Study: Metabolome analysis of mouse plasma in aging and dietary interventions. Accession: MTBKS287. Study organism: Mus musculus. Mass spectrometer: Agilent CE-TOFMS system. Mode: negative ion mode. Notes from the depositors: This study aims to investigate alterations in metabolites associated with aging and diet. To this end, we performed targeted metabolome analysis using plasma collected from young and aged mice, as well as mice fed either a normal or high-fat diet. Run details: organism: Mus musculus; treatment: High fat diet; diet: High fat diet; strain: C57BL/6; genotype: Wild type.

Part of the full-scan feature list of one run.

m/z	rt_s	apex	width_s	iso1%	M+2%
58.816	7	4.7e3	5	-	-
124.031	7	2.9e3	6	-	-
60.328	8	5.4e3	6	-	-
58.784	8	4.3e3	5	-	-
60.482	8	4.3e3	5	-	-
61.326	8	2.1e3	6	-	-
58.794	8	4.3e3	6	-	-
61.668	9	1.7e3	6	-	-
60.672	10	3.5e3	5	-	-
77.995	10	2.7e3	4	-	-
118.305	10	2.4e3	9	-	-
62.084	10	1.6e3	5	-	-
121.611	10	1.8e3	5	-	-
121.142	11	3.2e3	4	-	-
118.248	11	2.3e3	7	-	-
91.004	12	7.7e3	434	-	-
124.036	12	3.4e3	168	-	-
92.313	12	2.5e3	11	-	-
61.696	12	1.7e3	13	-	-
77.997	12	3.4e3	14	-	-
118.059	12	2.1e3	5	-	-
121.560	12	1.8e3	7	-	-
120.172	13	8.3e3	13	-	-
92.130	13	6.9e3	7	-	-
120.907	13	2.8e3	7	-	-
118.216	13	2.2e3	6	-	-
106.021	14	2.5e3	5	-	-
118.654	14	1.9e3	11	-	-
121.285	14	2.4e3	7	-	-
120.728	15	3.4e3	13	-	-
121.496	15	2.0e3	4	-	-
62.140	15	1.5e3	8	-	-
92.291	16	2.5e3	8	-	-
120.613	16	3.8e3	7	-	-
118.457	16	2.0e3	5	-	-
61.719	16	1.5e3	6	-	-
61.870	16	1.5e3	7	-	-
58.589	17	3.5e3	6	-	-
60.826	18	2.8e3	4	-	-
120.370	18	5.1e3	3	-	-
